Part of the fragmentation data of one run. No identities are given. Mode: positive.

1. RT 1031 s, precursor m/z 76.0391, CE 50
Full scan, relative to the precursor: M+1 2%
40.5380, 315
67.8787, 336
76.0394, 999

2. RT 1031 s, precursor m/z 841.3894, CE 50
841.3318, 999
873.6154, 661
1123.1405, 811
4058.8477, 859
5762.3789, 859

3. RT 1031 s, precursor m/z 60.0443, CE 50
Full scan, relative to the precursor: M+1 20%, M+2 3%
42.0337, 24
43.0178, 362
60.0443, 999

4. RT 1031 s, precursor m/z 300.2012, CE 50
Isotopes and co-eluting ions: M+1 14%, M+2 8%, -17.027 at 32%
52.5774, 996
53.0756, 819
56.1562, 869
82.1896, 999

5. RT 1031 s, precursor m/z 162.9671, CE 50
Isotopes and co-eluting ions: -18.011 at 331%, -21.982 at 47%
71.9293, 835
77.0469, 999
127.0617, 860
141.0733, 899

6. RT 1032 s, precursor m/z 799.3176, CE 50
86.0963, 595
110.0714, 999
129.1022, 310
666.5393, 332

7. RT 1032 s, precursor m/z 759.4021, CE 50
110.0708, 999
197.8621, 880
248.8146, 936
331.1436, 896
446.7117, 853

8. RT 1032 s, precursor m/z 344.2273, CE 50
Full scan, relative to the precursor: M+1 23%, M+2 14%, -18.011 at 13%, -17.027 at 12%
75.5136, 869
78.8056, 772
84.7158, 999
143.3975, 784
148.7902, 746
226.4081, 832
251.8332, 829
286.7029, 786
311.7699, 770

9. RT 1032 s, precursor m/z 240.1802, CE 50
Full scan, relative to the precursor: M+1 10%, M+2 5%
77.0713, 946
87.4045, 978
130.4672, 999

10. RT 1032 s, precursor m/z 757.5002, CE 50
84.0808, 999
110.0709, 907
265.2435, 620
447.7666, 660

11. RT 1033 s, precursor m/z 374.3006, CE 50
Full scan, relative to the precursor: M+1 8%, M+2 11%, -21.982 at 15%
88.4525, 623
228.4357, 999
232.9021, 634
280.6199, 720
303.3338, 760
340.6017, 763
366.3677, 633

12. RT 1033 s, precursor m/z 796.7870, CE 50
86.0961, 563
106.0041, 637
110.0714, 999
146.9815, 481
639.7234, 503

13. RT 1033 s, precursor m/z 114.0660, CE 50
43.0179, 266
44.0495, 664
72.0807, 447
86.0712, 169
106.9589, 180
114.0663, 999

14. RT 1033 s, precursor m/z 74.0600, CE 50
46.0651, 999
74.0598, 104

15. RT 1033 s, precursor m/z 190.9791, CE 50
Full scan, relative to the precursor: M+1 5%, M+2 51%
46.6211, 474
59.7498, 466
105.9632, 999
123.5042, 462

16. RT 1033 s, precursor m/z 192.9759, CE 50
50.4445, 998
57.7514, 896
77.9866, 837
81.0070, 878
82.0720, 999
99.7103, 878
127.2754, 810
168.6927, 866
175.6788, 968

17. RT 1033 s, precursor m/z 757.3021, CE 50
86.0964, 999
98.8743, 647
110.0717, 678
164.9940, 669

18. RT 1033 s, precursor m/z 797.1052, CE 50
84.0806, 766
86.0961, 598
110.0714, 999
120.0808, 365
625.6646, 327
734.4942, 315

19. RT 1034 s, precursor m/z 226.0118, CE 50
63.9025, 807
79.2832, 999
219.6206, 919

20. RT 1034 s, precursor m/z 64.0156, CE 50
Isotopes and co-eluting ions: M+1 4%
41.0239, 927
42.2324, 969
45.4606, 849
45.5637, 999
47.0496, 930
47.2064, 977
47.3986, 923
48.8784, 928
49.3869, 856
55.5448, 921
56.3721, 934
57.3055, 859
58.6439, 888
59.0576, 888
59.0709, 942
60.5083, 901
60.8303, 976
61.6950, 984

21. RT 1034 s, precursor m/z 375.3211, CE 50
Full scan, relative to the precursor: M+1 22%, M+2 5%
58.9654, 875
198.2527, 918
274.3299, 999
274.6942, 914

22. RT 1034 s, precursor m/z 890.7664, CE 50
412.8127, 789
814.5435, 999
869.7498, 809

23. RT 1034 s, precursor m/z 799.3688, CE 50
793.3221, 999

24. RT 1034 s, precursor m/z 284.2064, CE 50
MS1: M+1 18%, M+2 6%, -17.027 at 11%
57.8467, 942
70.2808, 999
119.7801, 979
125.6703, 959

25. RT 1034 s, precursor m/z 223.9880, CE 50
53.1514, 819
67.4485, 760
72.0568, 999
97.8997, 968
138.9063, 820
193.7380, 791

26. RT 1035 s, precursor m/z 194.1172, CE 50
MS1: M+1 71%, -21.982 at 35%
58.0651, 305
82.9700, 56
107.0491, 200
135.0441, 999
194.1180, 550

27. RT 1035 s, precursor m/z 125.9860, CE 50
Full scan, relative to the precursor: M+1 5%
56.1507, 780
56.2518, 776
68.4937, 829
71.8264, 945
98.1404, 999
98.2882, 814
100.5531, 959
110.5070, 764

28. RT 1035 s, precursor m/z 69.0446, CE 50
52.7283, 81
55.9096, 86
64.5345, 88
65.4977, 89
69.0445, 999

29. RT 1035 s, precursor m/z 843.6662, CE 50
537.3645, 999

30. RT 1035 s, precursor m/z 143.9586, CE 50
46.8254, 489
47.5194, 650
72.0808, 999
94.1661, 563
104.4615, 594
112.1443, 644
122.7596, 559

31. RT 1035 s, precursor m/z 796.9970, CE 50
84.0809, 578
86.0963, 718
110.0716, 999
120.0805, 316
202.8935, 294

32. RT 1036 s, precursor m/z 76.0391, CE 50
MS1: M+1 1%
41.9500, 225
46.4904, 256
76.0393, 999

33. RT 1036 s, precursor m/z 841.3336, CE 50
110.0713, 999
120.0811, 320
129.1021, 431
515.3232, 152

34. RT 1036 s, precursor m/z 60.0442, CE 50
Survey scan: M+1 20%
42.0337, 20
43.0178, 395
60.0443, 999

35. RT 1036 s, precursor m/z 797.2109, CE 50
404.7845, 812
406.7182, 718
421.3307, 929
447.9833, 834
450.8321, 809
458.3868, 999
463.9914, 771
489.5463, 698
569.1825, 836
569.5393, 868
574.8611, 763
601.0878, 998
607.1769, 879
637.1298, 723
666.8188, 886
699.2626, 876
727.8855, 772
740.6741, 834

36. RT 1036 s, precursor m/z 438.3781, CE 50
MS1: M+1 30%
66.9610, 999
72.2319, 852
101.3165, 887
106.6723, 837
115.7462, 866
203.9982, 881
257.5181, 959
382.4033, 844

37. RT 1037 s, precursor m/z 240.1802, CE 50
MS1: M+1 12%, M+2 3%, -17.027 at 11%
74.5901, 903
83.8294, 999

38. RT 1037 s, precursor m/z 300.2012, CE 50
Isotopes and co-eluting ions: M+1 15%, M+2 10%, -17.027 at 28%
69.9112, 915
101.0015, 999
184.8362, 854
192.9543, 871
222.9156, 966
267.9511, 873

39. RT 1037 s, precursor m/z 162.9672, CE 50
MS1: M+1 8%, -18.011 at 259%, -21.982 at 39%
45.4742, 999
65.2961, 928
135.4916, 936

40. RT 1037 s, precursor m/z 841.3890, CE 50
645.3555, 999

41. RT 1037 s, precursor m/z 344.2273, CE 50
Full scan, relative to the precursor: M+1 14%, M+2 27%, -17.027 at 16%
165.9365, 929
236.9814, 913
237.7857, 846
239.0778, 999

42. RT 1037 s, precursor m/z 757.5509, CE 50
94.5802, 495
110.0714, 999
130.2300, 525
169.8479, 535
432.7108, 598

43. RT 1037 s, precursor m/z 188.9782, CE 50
52.3228, 999
69.4763, 952

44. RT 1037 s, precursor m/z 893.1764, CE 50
110.0713, 999
111.1091, 370
125.0098, 417
157.0273, 377
183.8742, 372
398.9992, 418
455.2112, 405

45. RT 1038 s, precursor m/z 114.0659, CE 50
44.0494, 999
72.0808, 218
114.0664, 970

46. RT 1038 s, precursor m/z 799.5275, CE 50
84.0805, 390
86.0965, 318
110.0715, 999
120.0808, 373
126.0315, 319
688.6428, 354

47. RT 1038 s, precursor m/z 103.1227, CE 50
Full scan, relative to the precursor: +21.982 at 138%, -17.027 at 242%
58.0650, 821
86.0963, 999
93.9721, 468

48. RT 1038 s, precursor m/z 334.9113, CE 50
103.0012, 732
142.1150, 999
182.1294, 704
183.8173, 707
332.7974, 881

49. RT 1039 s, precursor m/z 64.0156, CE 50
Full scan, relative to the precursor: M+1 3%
44.8268, 892
47.8851, 999

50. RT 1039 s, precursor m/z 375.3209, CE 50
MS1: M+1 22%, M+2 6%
51.1916, 903
55.3335, 762
64.1128, 762
65.2542, 717
71.3947, 838
107.4488, 999
148.2432, 854
251.4170, 746

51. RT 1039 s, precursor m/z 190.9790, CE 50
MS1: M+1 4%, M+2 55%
48.7658, 872
69.3863, 999
95.6333, 787
158.3829, 832

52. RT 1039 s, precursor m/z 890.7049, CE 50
694.5588, 999

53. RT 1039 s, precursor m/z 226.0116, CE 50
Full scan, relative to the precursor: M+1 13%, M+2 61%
57.0788, 893
60.1446, 857
68.7249, 819
75.0251, 937
94.4479, 999
134.8296, 884
140.3905, 847
155.6990, 961

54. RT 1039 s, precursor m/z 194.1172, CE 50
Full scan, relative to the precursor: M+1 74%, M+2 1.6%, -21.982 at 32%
58.0650, 330
107.0491, 288
121.0488, 77
135.0438, 999
194.1176, 617

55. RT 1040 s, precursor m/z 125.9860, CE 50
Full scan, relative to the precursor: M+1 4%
84.2760, 721
84.9595, 999
108.9730, 712
111.4221, 821

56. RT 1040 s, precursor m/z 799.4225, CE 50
84.0808, 934
86.0965, 702
110.0716, 999
231.7890, 763
236.1675, 806

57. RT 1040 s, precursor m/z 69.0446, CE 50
47.2289, 118
66.9743, 95
69.0446, 999

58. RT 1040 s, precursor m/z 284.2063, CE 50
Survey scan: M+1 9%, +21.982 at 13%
58.0555, 952
198.1029, 999

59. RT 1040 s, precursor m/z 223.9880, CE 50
76.3176, 925
79.9610, 972
116.4539, 999

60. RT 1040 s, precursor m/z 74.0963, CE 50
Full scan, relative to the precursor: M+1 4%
46.0651, 98
74.0963, 999

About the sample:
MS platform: Thermo Orbitrap Exploris 240
Run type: blank
Data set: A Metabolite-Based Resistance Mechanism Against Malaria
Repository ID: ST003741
